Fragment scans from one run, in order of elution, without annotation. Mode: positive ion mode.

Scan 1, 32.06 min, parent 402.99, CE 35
<peak_mz>339.05 181.05 385.07 244.72 384.13 148.03 386.06 176.04 387.10 360.07</peak_mz>
<RelativeIntensity>100 78 36 26 20 14 14 13 13 9</RelativeIntensity>

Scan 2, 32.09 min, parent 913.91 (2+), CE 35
<peak_mz>809.45 1000.48 896.15 722.48 887.32 1018.47 791.58 1035.62 1087.51 774.39</peak_mz>
<RelativeIntensity>100 40 39 29 29 16 12 10 10 7</RelativeIntensity>

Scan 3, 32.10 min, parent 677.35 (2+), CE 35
<peak_mz>575.41 563.86 618.94 1034.56 609.94 921.57 668.41 579.36 659.63 989.51</peak_mz>
<RelativeIntensity>100 62 55 49 42 41 36 33 30 28</RelativeIntensity>

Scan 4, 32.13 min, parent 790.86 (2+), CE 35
<peak_mz>690.47 1193.68 1136.63 724.49 773.31 910.58 1065.76 388.21 772.32 427.39</peak_mz>
<RelativeIntensity>100 77 53 47 42 29 18 16 13 13</RelativeIntensity>

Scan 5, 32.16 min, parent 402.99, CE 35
<peak_mz>339.09 180.96 385.14 244.77 384.17 147.98 386.10 387.05 176.09 344.01</peak_mz>
<RelativeIntensity>100 78 27 27 21 16 15 12 10 10</RelativeIntensity>

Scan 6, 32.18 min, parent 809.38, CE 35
<peak_mz>791.54 792.40 648.39 790.86 695.26 773.52 774.50 765.56 747.44 781.52</peak_mz>
<RelativeIntensity>100 75 64 30 22 21 17 14 13 12</RelativeIntensity>

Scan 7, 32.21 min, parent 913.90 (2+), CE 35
<peak_mz>809.50 1000.46 896.22 722.49 887.40 1018.53 791.57 1087.49 1035.62 703.45</peak_mz>
<RelativeIntensity>100 45 42 33 29 20 13 12 12 10</RelativeIntensity>

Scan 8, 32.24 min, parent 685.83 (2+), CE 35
<peak_mz>800.50 1085.58 571.31 628.43 913.62 588.38 543.28 258.18 1095.58 668.26</peak_mz>
<RelativeIntensity>100 31 31 21 14 10 8 6 6 6</RelativeIntensity>

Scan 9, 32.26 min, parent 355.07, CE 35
<peak_mz>267.00 285.10 337.08 284.48 339.17</peak_mz>
<RelativeIntensity>100 14 5 4 3</RelativeIntensity>

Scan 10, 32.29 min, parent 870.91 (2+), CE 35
<peak_mz>852.84 934.54 853.62 852.16 1047.42 807.50 826.43 916.50 635.09 805.71</peak_mz>
<RelativeIntensity>100 62 62 59 39 36 32 22 21 21</RelativeIntensity>

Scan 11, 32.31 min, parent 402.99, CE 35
<peak_mz>339.11 180.93 385.11 245.00 148.04 384.05 386.14 344.06 387.12 176.12</peak_mz>
<RelativeIntensity>100 79 34 23 19 19 14 12 12 10</RelativeIntensity>

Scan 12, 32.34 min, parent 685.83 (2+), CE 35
<peak_mz>800.45 1085.65 628.42 571.46 913.57 588.40 570.85 543.26 668.29 703.50</peak_mz>
<RelativeIntensity>100 31 24 23 14 11 7 7 7 7</RelativeIntensity>

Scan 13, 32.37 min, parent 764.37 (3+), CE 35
<peak_mz>750.95 752.89 746.54 791.49 815.05 1029.61 700.49 747.52 915.72 872.28</peak_mz>
<RelativeIntensity>100 98 61 59 54 51 42 41 38 38</RelativeIntensity>

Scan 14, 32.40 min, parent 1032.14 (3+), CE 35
<peak_mz>1006.84 747.71 1442.06 1342.39 1170.02 961.92 1341.62 1298.55 1225.38 949.59</peak_mz>
<RelativeIntensity>100 65 59 58 47 45 35 32 29 29</RelativeIntensity>

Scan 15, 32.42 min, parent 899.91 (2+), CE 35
<peak_mz>781.49 1000.48 882.67 881.89 694.47 763.48 782.48 1018.50 1001.57 876.55</peak_mz>
<RelativeIntensity>100 56 53 51 31 30 25 22 18 17</RelativeIntensity>

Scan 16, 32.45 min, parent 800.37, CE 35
<peak_mz>782.46 588.33 685.55 703.52 781.48 783.38 594.39 790.70 753.96 764.70</peak_mz>
<RelativeIntensity>100 84 27 21 18 16 7 7 6 6</RelativeIntensity>

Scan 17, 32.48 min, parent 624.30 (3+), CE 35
<peak_mz>612.63 560.39 689.41 705.05 482.94 889.60 447.12 790.52 960.58 445.30</peak_mz>
<RelativeIntensity>100 98 60 39 39 37 28 28 26 24</RelativeIntensity>

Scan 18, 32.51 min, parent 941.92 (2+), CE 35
<peak_mz>749.54 1422.76 1116.50 1135.65 662.43 1134.51 924.60 419.35 1446.68 1464.64</peak_mz>
<RelativeIntensity>100 53 48 45 41 39 34 32 29 27</RelativeIntensity>

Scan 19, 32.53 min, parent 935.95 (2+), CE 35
<peak_mz>889.66 850.58 918.07 918.69 1107.59 851.59 1244.70 960.63 917.27 1409.81</peak_mz>
<RelativeIntensity>100 73 69 67 59 57 52 52 50 50</RelativeIntensity>

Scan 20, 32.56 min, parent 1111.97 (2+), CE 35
<peak_mz>1080.37 1443.74 1094.82 1296.73 711.46 1010.48 1093.77 1182.66 824.54 1071.34</peak_mz>
<RelativeIntensity>100 60 37 33 31 30 29 26 24 23</RelativeIntensity>

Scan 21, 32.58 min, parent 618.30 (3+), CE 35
<peak_mz>600.25 601.41 262.22 482.86 582.32 392.38 391.14 705.06 609.08 889.61</peak_mz>
<RelativeIntensity>100 65 61 46 44 40 33 32 32 30</RelativeIntensity>

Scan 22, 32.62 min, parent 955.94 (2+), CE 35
<peak_mz>777.47 690.47 1116.54 1450.74 890.61 1134.49 1163.69 938.18 1464.60 1003.52</peak_mz>
<RelativeIntensity>100 49 37 36 35 35 32 28 27 24</RelativeIntensity>

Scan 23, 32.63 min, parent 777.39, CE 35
<peak_mz>759.52 760.50 633.54 447.39 742.47 741.49 715.46 586.36 733.55 276.21</peak_mz>
<RelativeIntensity>100 78 34 30 20 17 15 14 12 11</RelativeIntensity>

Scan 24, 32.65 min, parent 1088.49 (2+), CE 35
<peak_mz>617.42 1135.64 1559.73 802.44 688.50 873.56 1450.78 1321.78 1020.66 1541.64</peak_mz>
<RelativeIntensity>100 85 67 46 39 37 36 29 25 24</RelativeIntensity>

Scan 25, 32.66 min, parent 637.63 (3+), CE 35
<peak_mz>625.62 777.55 447.31 619.26 690.51 620.29 611.23 761.37 602.30 461.11</peak_mz>
<RelativeIntensity>100 99 80 75 72 71 62 59 58 48</RelativeIntensity>

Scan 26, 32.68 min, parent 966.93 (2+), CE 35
<peak_mz>945.26 949.91 921.66 958.34 936.80 770.33 843.75 799.44 912.70 1472.82</peak_mz>
<RelativeIntensity>100 83 51 47 47 38 37 33 33 31</RelativeIntensity>

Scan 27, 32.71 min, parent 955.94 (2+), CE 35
<peak_mz>777.51 690.47 1116.50 1450.85 890.52 1134.49 938.18 1163.70 447.28 1464.64</peak_mz>
<RelativeIntensity>100 45 37 35 35 32 29 28 25 25</RelativeIntensity>

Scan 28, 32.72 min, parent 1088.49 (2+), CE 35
<peak_mz>617.35 1135.62 1559.70 802.52 688.39 1450.78 873.58 1321.72 1020.59 1541.75</peak_mz>
<RelativeIntensity>100 80 65 45 42 35 34 30 27 25</RelativeIntensity>

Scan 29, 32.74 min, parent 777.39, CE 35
<peak_mz>759.52 760.46 633.48 447.33 742.45 741.52 715.48 586.26 276.31 390.34</peak_mz>
<RelativeIntensity>100 70 36 27 18 16 14 12 12 10</RelativeIntensity>

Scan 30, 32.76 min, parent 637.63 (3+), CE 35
<peak_mz>619.26 620.26 609.30 601.05 625.65 628.27 577.16 522.85 601.94 401.99</peak_mz>
<RelativeIntensity>100 59 34 31 30 27 24 24 18 17</RelativeIntensity>

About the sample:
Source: Homo sapiens
Acquired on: Thermo LTQ XL
Sample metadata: treatment: exercise on treadmill; method: gel loaded with 2ug_Protein; fraction: gel slice G; material: sweat; chromatography: Reversed phase; Easy-Spray PepMap 50µm x 150µm, 100Å, 2µm
Project: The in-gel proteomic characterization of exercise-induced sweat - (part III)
